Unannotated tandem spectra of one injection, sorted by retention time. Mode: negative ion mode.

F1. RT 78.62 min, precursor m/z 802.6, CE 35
ion 279.2: 4 | ion 390.1: 3 |
ion 681.2: 4 | ion 742.5: 100 |
ion 756.3: 16 | ion 784.0: 3

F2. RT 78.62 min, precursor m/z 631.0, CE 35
ion 281.0: 65 | ion 385.5: 55 |
ion 431.0: 100 | ion 557.0: 48 |
ion 562.3: 51 | ion 585.2: 88 |
ion 586.3: 56 | ion 587.2: 71 |
ion 611.2: 53 | ion 612.6: 80

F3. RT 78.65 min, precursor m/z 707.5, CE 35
ion 277.2: 45 | ion 279.2: 100 |
ion 411.4: 6 | ion 424.3: 5 |
ion 445.4: 15 | ion 447.2: 17 |
ion 644.9: 4 | ion 660.9: 7 |
ion 667.2: 6 | ion 687.7: 4

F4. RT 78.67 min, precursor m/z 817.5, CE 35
ion 537.4: 100 | ion 561.4: 28 |
ion 562.3: 13 | ion 691.4: 4 |
ion 721.5: 4 | ion 751.5: 3 |
ion 770.6: 9 | ion 771.5: 4 |
ion 779.6: 9 | ion 785.9: 4

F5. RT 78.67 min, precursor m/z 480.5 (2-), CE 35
ion 219.0: 55 | ion 245.2: 40 |
ion 281.1: 96 | ion 299.1: 29 |
ion 331.1: 100 | ion 435.4: 56 |
ion 437.2: 57 | ion 451.3: 28 |
ion 462.4: 49 | ion 463.5: 63

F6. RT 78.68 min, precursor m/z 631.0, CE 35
ion 255.9: 30 | ion 381.1: 47 |
ion 382.5: 30 | ion 485.6: 70 |
ion 501.4: 32 | ion 571.4: 36 |
ion 574.3: 42 | ion 585.9: 57 |
ion 613.1: 100 | ion 630.9: 49

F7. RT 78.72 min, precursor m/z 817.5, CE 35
ion 412.4: 4 | ion 471.3: 3 |
ion 537.4: 100 | ion 538.7: 21 |
ion 555.3: 6 | ion 561.2: 36 |
ion 562.5: 7 | ion 690.2: 3 |
ion 771.5: 11 | ion 798.0: 4

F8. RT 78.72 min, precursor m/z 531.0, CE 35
ion 281.0: 70 | ion 331.0: 100 |
ion 381.1: 27 | ion 434.4: 41 |
ion 459.3: 37 | ion 479.1: 29 |
ion 485.1: 37 | ion 494.2: 65 |
ion 494.9: 29 | ion 513.1: 47

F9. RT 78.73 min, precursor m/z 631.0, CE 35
ion 281.2: 93 | ion 331.1: 93 |
ion 401.0: 59 | ion 485.4: 46 |
ion 570.5: 53 | ion 585.1: 70 |
ion 587.2: 100 | ion 592.6: 45 |
ion 611.2: 48 | ion 616.3: 49

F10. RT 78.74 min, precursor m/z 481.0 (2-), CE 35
ion 241.2: 32 | ion 281.1: 100 |
ion 331.1: 52 | ion 418.8: 60 |
ion 419.7: 37 | ion 437.4: 32 |
ion 451.2: 28 | ion 462.5: 73 |
ion 463.5: 55 | ion 471.7: 23

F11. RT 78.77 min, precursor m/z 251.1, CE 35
ion 137.2: 14 | ion 193.1: 7 |
ion 194.1: 8 | ion 195.1: 5 |
ion 207.1: 27 | ion 208.3: 6 |
ion 223.1: 23 | ion 233.3: 8 |
ion 235.4: 5 | ion 251.1: 100

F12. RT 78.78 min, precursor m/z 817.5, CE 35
ion 537.3: 100 | ion 538.5: 14 |
ion 561.3: 47 | ion 562.5: 14 |
ion 673.2: 5 | ion 719.5: 11 |
ion 733.0: 3 | ion 757.6: 4 |
ion 771.4: 8 | ion 797.2: 4

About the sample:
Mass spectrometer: LTQ-FT (Thermo Fisher Scientific)
Sample: a blank or control run
Data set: LC-MS analysis of parsley
Accession: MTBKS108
